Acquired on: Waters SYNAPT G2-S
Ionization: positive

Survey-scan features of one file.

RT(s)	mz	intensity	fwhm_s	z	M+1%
160	182.957	4.8e2	5	-	-
160	114.977	1.4e2	21	-	-
161	191.935	5.2e2	36	-	-
161	183.107	4.2e2	6	-	-
161	181.928	2.7e2	14	-	-
161	192.141	2.7e2	7	-	-
161	162.932	1.9e2	20	-	-
161	130.960	1.5e2	8	-	-
161	152.974	1.4e2	26	-	-
161	102.948	9.3e1	9	-	-
162	127.973	4.2e2	32	-	-
162	429.249	3.2e2	13	-	-
162	181.104	2.5e2	24	-	-
162	229.138	2.0e2	20	-	-
162	110.003	1.8e2	10	-	-
165	214.914	3.6e2	13	-	-
165	120.005	3.0e2	10	-	-
165	126.980	2.4e2	12	-	-
166	413.267	2.1e2	14	-	-
166	222.123	1.4e2	26	-	-
166	261.906	8.9e1	13	-	-
167	200.140	3.6e2	24	-	-
167	184.988	3.2e2	26	-	-
167	192.935	2.7e2	9	-	-
167	347.822	1.8e2	10	-	-
167	94.954	1.7e2	25	-	-
167	158.967	1.3e2	25	-	-
168	114.958	2.5e2	15	-	-
168	90.970	1.4e2	16	-	-
168	163.033	1.3e2	38	-	-
168	92.960	1.2e2	16	-	-
170	136.915	2.4e2	53	-	-
170	190.932	1.6e2	7	-	-
170	158.090	1.3e2	13	-	-
170	98.964	1.1e2	6	-	-
171	193.926	4.0e2	16	-	-
171	86.945	1.9e2	18	-	-
171	159.109	1.1e2	13	-	-
172	114.965	2.1e2	9	-	-
172	141.930	1.9e2	21	-	-
172	223.903	1.6e2	25	-	-
172	127.951	1.6e2	7	-	-
172	391.263	1.1e2	11	-	-
173	173.072	3.4e2	11	-	-
173	194.949	1.8e2	8	-	-
173	105.026	1.7e2	15	-	-
174	197.124	2.3e2	16	-	-
174	179.058	2.3e2	20	-	-
174	130.001	2.0e2	8	-	-
174	293.108	1.1e2	10	-	-
175	140.955	2.6e2	25	-	-
175	191.913	1.7e2	11	-	-
175	156.958	9.6e1	6	-	-
178	138.982	2.6e2	10	-	-
178	86.011	2.5e2	11	-	-
178	246.859	1.7e2	24	-	-
178	220.931	9.2e1	7	-	-
178	368.276	8.3e1	6	-	-
180	136.915	2.2e2	18	-	-
180	140.963	9.8e1	10	-	-
181	209.924	2.6e2	10	-	-
181	179.100	1.9e2	26	-	-
181	186.894	1.4e2	19	-	-
181	89.063	1.3e2	7	-	-
182	116.968	4.4e2	7	-	-
182	219.053	1.6e2	15	-	-
182	182.130	1.6e2	20	-	-
182	168.993	1.2e2	8	-	-
183	199.176	2.4e2	17	-	-
183	174.146	1.5e2	10	-	-
183	154.984	1.2e2	11	-	-
184	162.106	2.5e2	10	-	-
184	199.144	2.1e2	13	-	-
184	118.081	2.0e2	8	-	-
184	143.953	1.9e2	20	-	-
184	413.272	1.9e2	26	-	-
184	124.950	1.8e2	27	-	-
184	92.993	1.7e2	17	-	-
185	78.978	2.9e2	14	-	-
185	190.931	1.9e2	14	-	-
185	197.122	1.6e2	14	-	-
185	280.873	1.3e2	11	-	-
185	190.926	9.3e1	18	-	-
185	232.942	9.3e1	12	-	-
185	179.911	8.9e1	20	-	-
187	140.960	3.4e2	14	-	-
187	197.127	2.6e2	19	-	-
187	170.091	2.0e2	18	-	-
187	183.090	1.3e2	9	-	-
190	137.958	4.6e2	31	-	-
191	98.963	4.7e2	7	-	-
191	312.328	3.2e2	32	-	-
191	177.943	1.7e2	14	-	-
191	258.885	1.6e2	35	-	-
191	156.955	1.3e2	12	-	-
192	214.138	2.3e2	24	-	-
192	187.121	1.6e2	24	-	-
192	181.981	1.1e2	13	-	-
192	195.997	9.2e1	12	-	-
193	195.908	3.8e2	16	-	-
193	241.882	2.4e2	18	-	-
193	142.959	2.4e2	17	-	-
193	162.931	2.0e2	16	-	-
193	110.001	1.9e2	24	-	-
193	170.112	1.1e2	7	-	-
195	192.937	2.6e2	9	-	-
195	161.092	2.5e2	11	-	-
195	195.904	1.8e2	10	-	-
195	130.003	1.8e2	15	-	-
195	201.883	1.4e2	32	-	-
196	100.926	3.3e2	8	-	-
196	367.267	1.8e2	6	-	-
196	184.881	1.6e2	14	-	-
196	174.122	1.4e2	9	-	-
197	93.968	1.9e2	3	-	-
197	279.863	1.5e2	17	-	-
198	183.109	3.2e2	11	-	-
198	268.905	1.6e2	11	-	-
199	114.958	5.2e2	7	-	-
199	391.263	1.2e2	10	-	-
199	204.961	1.1e2	9	-	-
201	105.027	3.9e2	7	-	-
201	116.970	3.2e2	11	-	-
201	122.053	2.4e2	28	-	-
201	135.074	1.9e2	8	-	-
201	172.128	1.8e2	7	-	-
201	204.110	1.8e2	16	-	-
201	163.035	1.7e2	11	-	-
201	133.060	1.7e2	11	-	-
201	96.964	1.5e2	13	-	-
201	182.130	1.3e2	8	-	-
201	240.888	7.2e1	9	-	-
203	114.964	4.6e2	11	-	-
203	219.055	1.9e2	8	-	-
203	197.123	1.8e2	10	-	-
203	383.262	1.8e2	19	-	-
203	168.950	1.5e2	23	-	-
203	151.916	1.4e2	14	-	-
203	107.079	8.9e1	9	-	-
204	154.978	3.3e2	14	-	-
204	172.970	1.8e2	26	-	-
205	199.176	2.7e2	67	-	-
205	126.981	1.9e2	31	-	-
205	218.924	1.3e2	11	-	-
205	91.046	1.2e2	11	-	-
206	209.976	2.3e2	23	-	-
206	161.090	1.7e2	7	-	-
207	133.921	1.3e2	12	-	-
207	162.930	1.3e2	10	-	-
208	161.007	3.3e2	7	-	-
208	112.961	2.5e2	11	-	-
208	413.269	2.2e2	19	-	-
208	172.127	1.7e2	24	-	-
208	222.123	1.6e2	11	-	-
208	260.933	1.5e2	15	-	-
208	281.101	1.4e2	6	-	-
210	182.957	5.2e2	15	-	-
210	214.914	4.1e2	29	-	-
210	174.123	1.7e2	13	-	-
210	92.960	1.5e2	9	-	-
211	126.964	2.8e2	12	-	-
211	184.989	2.8e2	25	-	-
211	118.079	2.2e2	21	-	-
211	94.954	1.1e2	9	-	-
212	140.061	1.5e2	41	-	-
214	143.955	2.1e2	17	-	-
214	130.001	1.9e2	6	-	-
214	140.956	1.8e2	7	-	-
214	127.951	1.4e2	10	-	-
214	280.872	1.3e2	11	-	-
214	93.968	1.1e2	11	-	-
215	241.881	2.5e2	12	-	-
215	114.961	2.4e2	10	-	-
215	131.076	1.9e2	15	-	-
215	186.919	1.5e2	9	-	-
216	181.929	2.9e2	6	-	-
216	207.981	1.5e2	14	-	-
216	121.967	9.1e1	7	-	-
217	195.908	3.0e2	10	-	-
217	268.911	3.0e2	6	-	-
217	170.090	2.3e2	10	-	-
217	86.945	1.9e2	26	-	-
218	177.122	2.0e2	8	-	-
218	92.993	1.7e2	24	-	-
218	184.880	1.7e2	12	-	-
218	429.246	1.6e2	10	-	-
218	144.988	1.2e2	8	-	-
218	110.001	1.2e2	13	-	-
219	190.928	2.2e2	5	-	-
219	161.004	2.0e2	11	-	-
221	312.328	3.9e2	5	-	-
221	163.034	2.3e2	14	-	-
221	86.010	2.0e2	7	-	-
221	217.099	1.9e2	8	-	-
221	105.062	1.4e2	8	-	-
221	114.977	1.4e2	43	-	-
222	192.935	2.9e2	12	-	-
222	214.916	2.6e2	13	-	-
222	199.148	1.4e2	5	-	-
222	142.117	8.9e1	8	-	-
